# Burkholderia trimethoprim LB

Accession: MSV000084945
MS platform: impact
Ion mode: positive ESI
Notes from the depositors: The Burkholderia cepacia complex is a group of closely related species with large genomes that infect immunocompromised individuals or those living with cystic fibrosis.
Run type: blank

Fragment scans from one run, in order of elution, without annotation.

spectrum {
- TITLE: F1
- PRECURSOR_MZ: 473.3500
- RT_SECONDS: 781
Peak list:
322.2265=9999
322.7283=3823
112.0278=2386
217.1270=1887
267.1638=1835
359.2106=1739
473.3492=1672
223.0492=1609
131.0013=1514
285.1739=1000
323.2294=917
303.1838=889
331.2307=438
95.0857=424
377.2202=417
85.1012=414
149.0117=358
226.1328=314
360.2150=307
268.1665=266
71.0848=248
109.1012=238
}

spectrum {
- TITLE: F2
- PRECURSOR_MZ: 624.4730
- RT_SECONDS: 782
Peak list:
322.2270=9999
325.2351=5331
473.3491=5229
322.7283=3589
217.1276=3510
473.8510=3093
622.0291=1363
323.2294=1204
474.3508=1158
323.2549=900
359.2103=790
326.2382=579
285.2428=388
223.0494=334
112.0277=331
331.2307=282
226.1332=278
324.2234=275
341.2005=253
321.2389=230
211.2066=218
267.1641=205
}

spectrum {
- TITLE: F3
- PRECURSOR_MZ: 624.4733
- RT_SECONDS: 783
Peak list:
322.2266=9999
325.2348=9164
473.3484=4707
322.7280=3820
217.1275=3164
473.8498=2978
622.0285=2883
323.2559=1959
321.2400=1913
326.2383=1186
323.2269=965
359.2114=868
474.3517=788
331.2330=542
226.1328=537
324.2587=458
223.0497=394
285.2428=392
267.1634=384
475.3469=290
211.2065=276
112.0278=272
}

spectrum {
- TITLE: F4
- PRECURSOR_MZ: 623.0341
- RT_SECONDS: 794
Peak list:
621.2745=9999
565.2108=5000
623.0318=3925
509.1474=2984
337.0238=2005
393.0881=1675
566.2141=1616
540.0076=1290
321.2399=1139
377.0521=1005
131.0846=805
}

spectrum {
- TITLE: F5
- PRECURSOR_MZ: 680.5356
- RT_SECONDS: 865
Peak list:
350.2582=9999
231.1431=8031
353.2667=7826
515.3969=7074
515.8986=4511
350.7603=4184
516.3992=2021
112.0279=1788
351.2602=1271
354.2706=1047
387.2431=450
223.0496=372
516.9011=344
232.1459=307
517.3963=266
}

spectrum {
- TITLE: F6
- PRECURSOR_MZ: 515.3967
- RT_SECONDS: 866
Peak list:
112.0283=9999
350.2581=6874
350.7596=3127
231.1422=3047
223.0502=3000
515.3963=1871
295.1951=984
121.0328=972
387.2432=595
351.2589=556
131.0018=536
}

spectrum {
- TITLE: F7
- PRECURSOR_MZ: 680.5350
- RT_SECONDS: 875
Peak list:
350.2579=9999
353.2661=8461
515.3961=4716
350.7595=4206
515.8976=3012
231.1429=1766
354.2700=1274
351.2607=1194
516.3988=984
387.2422=405
359.2627=267
352.2560=255
516.9010=255
351.7621=238
313.2735=218
240.1486=205
}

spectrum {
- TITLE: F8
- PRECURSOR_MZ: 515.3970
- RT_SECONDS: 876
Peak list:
350.2576=9999
350.7595=4228
231.1430=3745
515.3958=3244
112.0280=2842
223.0495=2267
295.1940=1896
387.2430=1570
313.2053=1401
351.2609=1146
131.0016=1122
331.2153=785
240.1478=508
85.1011=462
95.0855=411
296.1983=345
388.2456=328
109.1011=308
405.2531=291
313.2741=290
71.0853=274
149.0129=244
}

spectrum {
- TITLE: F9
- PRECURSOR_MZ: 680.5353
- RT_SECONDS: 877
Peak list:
350.2579=9999
353.2666=8974
350.7602=5537
515.3965=2900
231.1433=2189
354.2707=2120
515.8979=1925
351.2617=1634
516.3995=729
387.2428=626
351.7624=284
352.2560=273
359.2637=271
313.2747=268
295.1956=217
}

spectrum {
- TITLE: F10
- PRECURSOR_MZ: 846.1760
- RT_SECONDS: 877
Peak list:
350.2578=9999
350.7594=4253
515.3959=3488
515.8979=2234
351.2609=1041
516.3992=765
352.2552=248
351.7622=219
359.2629=210
680.5345=209
}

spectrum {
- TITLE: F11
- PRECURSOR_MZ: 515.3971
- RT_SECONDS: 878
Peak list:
350.2570=9999
350.7589=4218
231.1429=3762
515.3954=3437
112.0278=2639
223.0491=1974
295.1941=1949
387.2418=1774
131.0014=1335
313.2056=1297
351.2604=1103
331.2162=595
85.1007=495
240.1481=478
388.2457=446
95.0852=428
405.2530=402
313.2733=383
109.1008=300
296.1969=300
71.0851=296
149.0124=279
}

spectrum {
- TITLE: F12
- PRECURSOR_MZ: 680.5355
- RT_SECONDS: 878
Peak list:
350.2572=9999
353.2657=9525
515.3952=4089
350.7590=4060
515.8972=2697
354.2693=1518
231.1425=1511
351.2603=1035
516.3989=925
387.2416=340
516.9000=249
359.2626=204
}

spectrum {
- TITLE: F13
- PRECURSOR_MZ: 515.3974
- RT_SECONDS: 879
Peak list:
350.2574=9999
350.7589=3984
231.1428=3230
515.3955=3198
112.0279=2135
223.0486=2001
387.2415=1692
295.1943=1626
131.0014=1201
313.2050=1083
351.2605=956
331.2154=626
95.0855=408
313.2740=406
240.1479=393
405.2523=361
388.2449=342
85.1009=340
359.2626=257
296.1992=238
109.1008=222
71.0852=216
}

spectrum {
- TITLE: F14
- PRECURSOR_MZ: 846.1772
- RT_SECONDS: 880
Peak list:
350.2576=9999
350.7594=4126
515.3960=3591
515.8976=2204
351.2605=1041
516.3988=798
359.2639=269
351.7617=249
516.9001=217
352.2551=206
680.5348=200
}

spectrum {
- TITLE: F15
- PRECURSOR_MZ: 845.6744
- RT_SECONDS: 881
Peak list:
350.2577=9999
350.7595=4128
515.3961=3496
515.8978=2262
351.2608=1044
516.3992=859
352.2557=217
351.7609=206
680.5340=204
516.9000=202
359.2635=200
}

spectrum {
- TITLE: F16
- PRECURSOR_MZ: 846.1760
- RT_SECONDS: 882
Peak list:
350.2578=9999
350.7593=4565
515.3961=2495
515.8976=1611
351.2607=1171
516.3988=519
351.7609=252
352.2554=245
359.2632=236
}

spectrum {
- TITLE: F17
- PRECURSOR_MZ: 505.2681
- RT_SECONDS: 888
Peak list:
136.0522=9999
505.2675=4099
124.1120=2468
138.0496=1689
137.0554=569
123.1170=498
162.0682=424
218.1315=410
}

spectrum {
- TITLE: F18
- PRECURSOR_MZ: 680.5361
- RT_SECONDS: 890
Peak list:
353.2667=9999
350.2581=8593
515.3964=6640
350.7606=4746
515.8984=3842
231.1432=1987
516.3995=1448
354.2695=1136
351.2607=862
359.2624=542
387.2423=513
240.1486=392
}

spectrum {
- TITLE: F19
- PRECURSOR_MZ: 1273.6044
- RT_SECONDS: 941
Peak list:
637.3055=9999
1273.6047=3745
638.3090=3471
581.2427=1335
639.3117=687
582.2465=372
}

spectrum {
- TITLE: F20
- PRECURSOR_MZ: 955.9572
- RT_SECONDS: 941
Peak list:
637.3053=9999
638.3088=3523
581.2429=2922
582.2462=972
639.3115=796
525.1805=237
}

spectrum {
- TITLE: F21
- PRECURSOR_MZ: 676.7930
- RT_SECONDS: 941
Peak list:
637.3060=9999
581.2432=4982
638.3096=2185
147.1167=1892
656.2773=1305
665.2846=1197
525.1799=1151
393.0873=1099
665.7856=1078
582.2484=910
656.7826=674
666.2886=370
189.1629=282
674.2910=264
337.0249=260
}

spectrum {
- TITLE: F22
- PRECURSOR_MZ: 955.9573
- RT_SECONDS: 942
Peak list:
637.3052=9999
638.3086=3664
581.2426=3029
582.2466=962
639.3117=796
525.1802=243
}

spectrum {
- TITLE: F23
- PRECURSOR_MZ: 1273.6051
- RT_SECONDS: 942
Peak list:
637.3057=9999
638.3087=3662
1273.6042=3051
581.2425=1467
639.3116=718
582.2457=402
}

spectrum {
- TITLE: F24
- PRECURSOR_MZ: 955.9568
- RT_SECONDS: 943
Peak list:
637.3054=9999
638.3087=3601
581.2428=3444
582.2465=1121
639.3117=784
525.1804=336
583.2490=210
}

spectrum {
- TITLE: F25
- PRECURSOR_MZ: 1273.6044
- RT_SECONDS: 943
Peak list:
637.3057=9999
638.3087=3579
1273.6038=3037
581.2424=1431
639.3115=720
582.2462=414
}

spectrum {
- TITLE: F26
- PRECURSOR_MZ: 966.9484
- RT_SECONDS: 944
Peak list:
637.3055=9999
966.9463=8564
659.2872=7543
581.2433=3432
638.3093=3303
660.2913=2301
582.2471=856
639.3118=724
661.2945=475
654.3286=400
}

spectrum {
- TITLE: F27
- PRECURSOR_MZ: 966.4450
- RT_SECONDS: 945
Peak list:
637.3043=9999
659.2870=7572
966.4452=7226
638.3083=3813
581.2408=3296
660.2893=2839
582.2440=926
639.3105=885
661.2930=554
654.3282=445
}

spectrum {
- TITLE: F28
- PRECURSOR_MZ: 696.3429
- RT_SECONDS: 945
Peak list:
637.3044=9999
581.2421=5058
393.0854=3259
638.3082=3169
659.2869=2480
525.1802=2409
337.0227=2229
147.1168=1434
582.2448=1332
665.2823=1025
665.7870=807
656.7817=629
656.2777=610
526.1833=577
394.0908=511
}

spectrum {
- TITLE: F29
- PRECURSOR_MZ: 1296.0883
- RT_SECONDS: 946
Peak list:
659.2867=9999
1296.0862=3598
660.2899=3554
977.9368=1798
1293.5811=1736
977.4357=1621
1293.0775=1283
978.4393=1060
1294.0837=969
1292.5773=769
661.2931=657
1294.5857=627
637.3044=579
974.9338=438
978.9420=371
659.7889=371
975.4385=329
974.4222=266
638.3086=247
}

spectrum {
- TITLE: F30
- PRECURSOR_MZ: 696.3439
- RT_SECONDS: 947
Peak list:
637.3050=9999
659.2862=6557
581.2450=4494
638.3092=3767
393.0863=3674
525.1794=2805
337.0231=2428
147.1166=1644
582.2460=1402
660.2909=948
656.2787=799
665.2828=700
526.1848=627
639.3093=568
239.0449=547
}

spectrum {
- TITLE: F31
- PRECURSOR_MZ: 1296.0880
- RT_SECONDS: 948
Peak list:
659.2872=9999
1296.0869=4333
660.2908=3349
977.9377=2270
977.4357=1957
1293.5823=1866
1293.0796=1379
978.4398=1214
1294.0861=1089
1292.5741=892
637.3063=733
661.2919=644
1294.5862=615
978.9410=501
974.9320=471
975.4349=388
659.7897=350
638.3091=275
975.9525=227
}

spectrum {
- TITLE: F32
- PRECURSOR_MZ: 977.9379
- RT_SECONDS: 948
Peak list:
659.2870=9999
977.9374=8119
660.2902=3506
974.9313=1212
637.3055=1083
975.4372=1001
661.2934=775
974.4279=541
975.9343=497
638.3073=364
931.4896=258
654.3288=250
659.7876=215
}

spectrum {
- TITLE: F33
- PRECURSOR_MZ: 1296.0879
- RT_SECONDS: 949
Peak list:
659.2864=9999
1296.0851=3879
660.2902=3586
977.9362=2282
977.4332=1927
1293.5857=1402
978.4393=1254
1293.0786=1243
1294.0892=848
661.2940=672
1292.5746=660
978.9389=537
637.3062=527
975.4484=391
974.9281=374
659.7903=356
638.3081=266
974.4289=242
}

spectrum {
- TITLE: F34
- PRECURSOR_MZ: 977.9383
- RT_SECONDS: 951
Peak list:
659.2868=9999
977.9378=8437
660.2902=3806
974.9307=853
637.3050=765
661.2952=734
975.4360=699
974.4277=519
931.4932=485
975.9336=460
638.3131=299
}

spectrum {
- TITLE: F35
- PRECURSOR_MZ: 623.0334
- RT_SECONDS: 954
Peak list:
623.0314=9999
621.3099=9591
540.0055=7791
393.9710=4000
477.9895=3821
558.0150=3313
475.9946=2980
413.9768=2645
433.1537=2410
455.9867=2125
331.9538=1904
}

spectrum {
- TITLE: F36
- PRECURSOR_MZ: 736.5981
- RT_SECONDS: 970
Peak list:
381.2975=9999
378.2892=6367
557.4436=3354
378.7909=3156
557.9443=2367
382.3014=1837
558.4468=942
379.2921=884
245.1586=765
558.9492=252
}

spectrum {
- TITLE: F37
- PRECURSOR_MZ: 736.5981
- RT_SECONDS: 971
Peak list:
381.2976=9999
378.2893=7133
378.7911=3371
557.4424=3281
557.9445=2337
382.3012=1953
558.4465=955
379.2928=934
245.1588=787
558.9471=290
}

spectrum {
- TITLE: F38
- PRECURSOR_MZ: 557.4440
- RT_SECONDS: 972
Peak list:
378.2890=9999
557.4434=8583
245.1588=8217
378.7906=4648
112.0281=2610
223.0488=2198
415.2740=1990
323.2262=1948
341.2361=1501
131.0014=1286
254.1644=1138
379.2929=1070
197.1275=985
359.2468=861
341.3054=651
95.0854=640
246.1605=451
109.1015=417
71.0848=409
208.1405=378
324.2305=377
85.1011=353
}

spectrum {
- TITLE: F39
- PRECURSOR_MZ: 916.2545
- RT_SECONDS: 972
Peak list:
378.2888=9999
378.7908=4809
557.4429=3994
557.9449=2837
379.2921=1268
558.4464=1114
737.0990=355
379.7929=304
736.5985=304
558.9468=294
387.2956=222
}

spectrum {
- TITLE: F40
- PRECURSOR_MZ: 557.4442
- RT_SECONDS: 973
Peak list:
378.2887=9999
557.4432=7651
245.1591=6923
378.7910=4624
112.0278=2651
223.0491=2246
415.2727=1986
323.2260=1864
341.2359=1723
379.2921=1301
131.0013=1057
197.1282=908
254.1642=809
359.2477=785
341.3038=738
85.1009=684
95.0860=525
246.1619=435
324.2302=402
109.1010=389
71.0860=368
416.2772=361
}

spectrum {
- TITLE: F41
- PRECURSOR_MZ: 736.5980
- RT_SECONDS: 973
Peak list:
381.2979=9999
378.2894=6952
378.7910=3261
557.4434=2951
557.9455=2206
382.3015=1798
379.2923=967
558.4469=849
245.1583=689
558.9490=247
}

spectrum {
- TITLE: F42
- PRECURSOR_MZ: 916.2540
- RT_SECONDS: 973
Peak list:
378.2893=9999
378.7914=4968
557.4434=4170
557.9448=3200
379.2927=1269
558.4472=1082
737.0986=359
736.5967=343
558.9479=283
379.7939=255
380.2874=241
}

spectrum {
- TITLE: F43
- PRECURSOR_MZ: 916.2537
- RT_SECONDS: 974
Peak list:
378.2890=9999
378.7907=4694
557.4425=3855
557.9444=2536
379.2926=1306
558.4454=1082
737.0972=334
736.5967=317
558.9470=285
379.7932=267
380.2867=210
}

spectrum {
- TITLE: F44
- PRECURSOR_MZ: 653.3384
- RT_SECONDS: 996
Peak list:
653.3360=9999
367.2027=1440
597.2733=1176
353.1875=712
311.1408=631
161.0363=525
281.1311=401
255.0787=381
337.1920=313
}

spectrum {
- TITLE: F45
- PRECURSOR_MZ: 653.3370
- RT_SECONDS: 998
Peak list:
653.3356=9999
367.2040=1936
597.2748=1097
311.1401=958
281.1297=937
161.0365=777
283.1458=759
353.1882=699
447.1704=635
83.0494=519
}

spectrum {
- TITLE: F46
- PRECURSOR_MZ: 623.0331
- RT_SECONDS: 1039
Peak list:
623.0318=9999
540.0064=7636
393.9698=4325
477.9887=4102
475.9920=3196
455.9868=2919
558.0167=2780
331.9543=2581
415.9714=2212
413.9792=2177
351.9596=1746
289.9423=1486
620.5498=1140
541.0075=1018
291.9389=964
125.9910=957
391.9749=930
290.9273=902
311.9489=873
269.9393=846
352.9457=761
309.9507=718
}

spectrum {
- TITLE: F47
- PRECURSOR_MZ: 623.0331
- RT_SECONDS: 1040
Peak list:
623.0316=9999
540.0049=8311
477.9887=4117
393.9718=4024
475.9921=3292
558.0154=3156
455.9896=2362
331.9520=2035
415.9726=1997
413.9756=1793
289.9426=1716
290.9265=1515
351.9626=1491
269.9380=1334
541.0098=1278
353.9527=1220
287.9476=1184
620.5491=1137
125.9916=1058
333.9486=1047
291.9399=907
}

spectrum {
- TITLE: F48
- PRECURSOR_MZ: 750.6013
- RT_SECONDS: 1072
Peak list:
413.2663=9999
414.2697=2467
301.1413=1133
415.2739=312
189.0148=248
113.0966=238
}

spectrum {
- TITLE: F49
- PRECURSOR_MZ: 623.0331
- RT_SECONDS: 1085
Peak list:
621.3106=9999
223.0517=6467
279.1140=3812
509.1875=3044
623.0309=2706
453.1227=2656
271.2057=2522
565.2482=1978
215.1445=1792
510.1873=1229
280.1161=1190
335.1764=1113
297.1260=1094
241.0630=1024
454.1257=977
243.1743=715
}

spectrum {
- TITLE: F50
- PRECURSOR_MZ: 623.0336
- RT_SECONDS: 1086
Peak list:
621.3093=9999
223.0528=5941
623.0314=5684
279.1153=4832
509.1856=3338
271.2054=2987
565.2486=2195
453.1212=2057
}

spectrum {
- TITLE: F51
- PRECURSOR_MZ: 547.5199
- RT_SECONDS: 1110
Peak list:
210.1850=9999
547.5199=2230
227.2109=1311
211.1884=1141
123.1163=387
}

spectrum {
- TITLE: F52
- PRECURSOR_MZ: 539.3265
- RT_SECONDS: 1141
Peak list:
539.3253=9999
497.2793=3298
441.2176=1900
498.2840=961
123.1166=485
}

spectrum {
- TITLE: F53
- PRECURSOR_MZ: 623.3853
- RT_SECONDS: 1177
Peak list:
623.3853=9999
497.2798=5918
540.0062=3970
331.9535=2041
}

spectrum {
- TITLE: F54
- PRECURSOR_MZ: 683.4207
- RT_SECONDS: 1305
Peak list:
683.4192=9999
}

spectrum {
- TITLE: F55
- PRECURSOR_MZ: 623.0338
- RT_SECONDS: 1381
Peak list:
623.0328=9999
540.0035=9057
477.9873=5162
393.9680=2801
}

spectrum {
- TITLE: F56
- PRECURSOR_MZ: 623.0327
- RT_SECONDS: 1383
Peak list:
540.0054=9999
623.0287=9614
393.9697=4162
475.9947=3388
455.9877=3257
}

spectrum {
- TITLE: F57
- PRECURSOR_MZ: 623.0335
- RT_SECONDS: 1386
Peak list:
623.0330=9999
540.0059=9242
477.9890=4903
393.9719=4078
558.0178=3662
413.9770=3536
475.9937=3355
455.9860=3185
290.9275=2093
125.9910=2033
}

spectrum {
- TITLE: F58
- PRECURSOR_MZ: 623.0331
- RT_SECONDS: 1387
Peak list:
623.0301=9999
540.0060=6220
393.9713=2835
475.9907=2667
455.9887=2544
558.0176=2295
}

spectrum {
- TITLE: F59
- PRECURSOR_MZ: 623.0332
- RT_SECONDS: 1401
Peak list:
623.0321=9999
540.0058=7597
477.9884=5294
393.9701=4136
351.9604=3194
475.9924=2459
558.0157=2312
331.9537=2028
}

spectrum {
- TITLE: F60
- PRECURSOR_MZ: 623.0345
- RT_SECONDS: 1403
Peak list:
623.0324=9999
540.0054=8162
393.9705=4811
475.9924=3860
477.9913=3693
558.0147=3611
413.9776=3000
331.9543=2996
415.9708=2070
455.9847=2054
}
